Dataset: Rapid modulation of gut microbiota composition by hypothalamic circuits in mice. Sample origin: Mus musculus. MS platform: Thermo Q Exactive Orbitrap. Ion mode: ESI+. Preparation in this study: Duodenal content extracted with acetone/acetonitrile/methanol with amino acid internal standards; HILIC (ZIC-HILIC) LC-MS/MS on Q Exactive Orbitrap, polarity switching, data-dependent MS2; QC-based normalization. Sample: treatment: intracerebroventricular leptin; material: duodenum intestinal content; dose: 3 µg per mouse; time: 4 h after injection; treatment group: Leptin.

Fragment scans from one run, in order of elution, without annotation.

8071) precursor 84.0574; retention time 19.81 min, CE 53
strong (above 33% of base peak):
56.050
medium (8-33%):
51.014

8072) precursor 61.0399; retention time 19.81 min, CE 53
strong (above 33% of base peak):
61.040
medium (8-33%):
58.943

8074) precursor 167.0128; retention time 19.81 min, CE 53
strong (above 33% of base peak):
121.084
medium (8-33%):
104.058; 106.113; 131.168; 92.003

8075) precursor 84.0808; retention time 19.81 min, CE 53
strong (above 33% of base peak):
84.081
medium (8-33%):
56.050

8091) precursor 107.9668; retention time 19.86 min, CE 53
strong (above 33% of base peak):
63.000; 85.074; 75.905

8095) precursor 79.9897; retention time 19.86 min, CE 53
strong (above 33% of base peak):
60.263; 62.781; 63.776; 56.700; 69.224; 55.512; 50.220

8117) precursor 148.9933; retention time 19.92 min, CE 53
strong (above 33% of base peak):
102.373; 74.143; 94.902; 52.842; 54.419

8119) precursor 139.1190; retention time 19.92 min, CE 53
strong (above 33% of base peak):
92.110; 121.040

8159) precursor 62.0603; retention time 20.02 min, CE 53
strong (above 33% of base peak):
62.060
medium (8-33%):
57.786; 52.520

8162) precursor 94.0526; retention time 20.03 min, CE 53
strong (above 33% of base peak):
52.018; 84.919; 63.226; 68.154

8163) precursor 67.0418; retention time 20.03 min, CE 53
strong (above 33% of base peak):
58.465; 63.899; 63.197

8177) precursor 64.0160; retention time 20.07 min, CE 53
strong (above 33% of base peak):
58.031

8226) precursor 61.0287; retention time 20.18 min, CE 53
strong (above 33% of base peak):
61.040; 61.084; 61.029
medium (8-33%):
60.065; 60.276

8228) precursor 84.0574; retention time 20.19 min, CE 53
strong (above 33% of base peak):
56.050; 50.318

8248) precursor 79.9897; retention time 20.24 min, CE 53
strong (above 33% of base peak):
75.440; 70.861; 54.542; 67.538; 57.469

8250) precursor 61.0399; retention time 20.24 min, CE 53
strong (above 33% of base peak):
61.040
medium (8-33%):
57.033

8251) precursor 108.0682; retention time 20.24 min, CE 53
strong (above 33% of base peak):
63.000; 66.074

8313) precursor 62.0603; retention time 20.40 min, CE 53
strong (above 33% of base peak):
62.060
medium (8-33%):
56.342

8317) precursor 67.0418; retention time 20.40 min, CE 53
strong (above 33% of base peak):
56.883

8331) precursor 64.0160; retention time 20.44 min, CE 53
strong (above 33% of base peak):
64.018; 58.434; 56.594; 54.373; 61.278; 56.501; 57.366; 54.793; 56.624; 62.183; 51.686; 56.791; 53.593; 58.153; 56.069; 52.327; 54.048; 50.064

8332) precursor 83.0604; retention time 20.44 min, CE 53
strong (above 33% of base peak):
56.050

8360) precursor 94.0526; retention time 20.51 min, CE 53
strong (above 33% of base peak):
92.002; 91.899; 64.851; 58.332

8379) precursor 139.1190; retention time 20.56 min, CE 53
strong (above 33% of base peak):
92.110
medium (8-33%):
74.889; 116.917; 92.003

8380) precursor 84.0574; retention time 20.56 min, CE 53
strong (above 33% of base peak):
56.050
medium (8-33%):
57.075; 84.057; 54.008

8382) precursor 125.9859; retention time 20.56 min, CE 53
strong (above 33% of base peak):
59.062

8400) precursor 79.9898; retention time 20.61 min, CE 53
strong (above 33% of base peak):
76.276; 56.881; 65.745; 62.570; 52.348

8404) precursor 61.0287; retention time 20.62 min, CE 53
strong (above 33% of base peak):
61.029
medium (8-33%):
59.039; 59.474; 50.360

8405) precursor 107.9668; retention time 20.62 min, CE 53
strong (above 33% of base peak):
63.000
medium (8-33%):
53.027; 55.016

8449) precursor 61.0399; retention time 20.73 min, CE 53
strong (above 33% of base peak):
61.040
medium (8-33%):
57.872; 57.851; 58.742

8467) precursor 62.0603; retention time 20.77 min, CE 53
strong (above 33% of base peak):
62.060
weak (below 8%):
55.524

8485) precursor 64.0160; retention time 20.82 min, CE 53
strong (above 33% of base peak):
64.018; 58.392

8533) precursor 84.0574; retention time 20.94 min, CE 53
strong (above 33% of base peak):
56.050; 53.062

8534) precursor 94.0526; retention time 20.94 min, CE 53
strong (above 33% of base peak):
52.910; 54.360; 55.103; 51.091

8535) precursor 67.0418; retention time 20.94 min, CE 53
strong (above 33% of base peak):
53.250; 52.527

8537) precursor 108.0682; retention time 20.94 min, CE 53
strong (above 33% of base peak):
63.000; 72.081
medium (8-33%):
90.054

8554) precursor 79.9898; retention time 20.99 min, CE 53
strong (above 33% of base peak):
73.321; 70.129; 58.559

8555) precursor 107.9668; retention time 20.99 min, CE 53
strong (above 33% of base peak):
63.000
medium (8-33%):
92.004; 65.029

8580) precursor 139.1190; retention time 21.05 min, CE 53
strong (above 33% of base peak):
92.003; 92.110; 121.040
medium (8-33%):
90.870; 66.019

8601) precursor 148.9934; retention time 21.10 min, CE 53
strong (above 33% of base peak):
108.058; 121.586; 134.018; 82.453; 93.759; 125.342; 72.693; 65.776; 126.837; 135.191; 51.706; 77.155; 51.620

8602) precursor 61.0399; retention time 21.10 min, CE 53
strong (above 33% of base peak):
61.040
medium (8-33%):
54.626; 51.367; 54.444

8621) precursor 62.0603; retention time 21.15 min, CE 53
strong (above 33% of base peak):
62.060
medium (8-33%):
53.070

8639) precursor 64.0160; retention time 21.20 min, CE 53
strong (above 33% of base peak):
60.433; 61.459; 52.781; 55.622; 59.287; 57.976; 59.299; 51.211; 57.745; 54.010; 61.502; 50.045; 56.346; 57.441; 55.482; 62.392; 56.889; 54.192

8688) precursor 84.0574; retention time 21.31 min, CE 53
strong (above 33% of base peak):
56.050; 67.943

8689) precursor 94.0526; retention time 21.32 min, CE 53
strong (above 33% of base peak):
81.684; 77.118; 71.537; 72.068; 53.801

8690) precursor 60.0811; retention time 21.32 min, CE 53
strong (above 33% of base peak):
60.081
weak (below 8%):
60.045; 60.056

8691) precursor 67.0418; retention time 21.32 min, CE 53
strong (above 33% of base peak):
53.389; 59.695; 62.399; 64.715

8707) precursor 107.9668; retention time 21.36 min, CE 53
strong (above 33% of base peak):
63.000; 92.003; 91.959; 72.081

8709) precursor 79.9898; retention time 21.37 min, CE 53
strong (above 33% of base peak):
70.588; 58.477

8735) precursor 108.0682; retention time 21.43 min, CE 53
strong (above 33% of base peak):
63.000; 81.759
medium (8-33%):
69.357; 63.498; 85.576; 71.913

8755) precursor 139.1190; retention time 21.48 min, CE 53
strong (above 33% of base peak):
92.110
medium (8-33%):
93.045; 122.068

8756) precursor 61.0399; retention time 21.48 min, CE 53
strong (above 33% of base peak):
61.040
medium (8-33%):
52.909; 51.969

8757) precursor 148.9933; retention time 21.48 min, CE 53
strong (above 33% of base peak):
92.001; 86.621; 69.373

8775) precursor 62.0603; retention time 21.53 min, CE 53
strong (above 33% of base peak):
62.060
weak (below 8%):
59.240

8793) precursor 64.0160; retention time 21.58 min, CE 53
strong (above 33% of base peak):
64.018

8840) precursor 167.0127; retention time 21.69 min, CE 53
strong (above 33% of base peak):
121.085; 104.058
medium (8-33%):
84.960; 96.052

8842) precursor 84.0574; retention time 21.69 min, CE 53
strong (above 33% of base peak):
56.050; 63.944

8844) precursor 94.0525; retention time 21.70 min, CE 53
strong (above 33% of base peak):
86.370; 58.950; 67.921; 63.270

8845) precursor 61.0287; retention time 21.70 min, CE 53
strong (above 33% of base peak):
61.029
medium (8-33%):
57.047

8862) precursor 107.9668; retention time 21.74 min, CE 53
strong (above 33% of base peak):
63.000
medium (8-33%):
75.266; 73.790; 53.130; 56.356; 57.997; 53.313; 50.515

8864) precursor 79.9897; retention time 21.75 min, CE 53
strong (above 33% of base peak):
78.038; 71.498; 67.356

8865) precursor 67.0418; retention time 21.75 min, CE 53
strong (above 33% of base peak):
57.919; 59.878

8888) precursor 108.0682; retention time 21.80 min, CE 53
strong (above 33% of base peak):
63.000
medium (8-33%):
72.081; 86.160; 93.331

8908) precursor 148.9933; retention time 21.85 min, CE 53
strong (above 33% of base peak):
73.404; 58.743; 57.100; 72.468; 60.158; 65.862; 61.480; 50.625
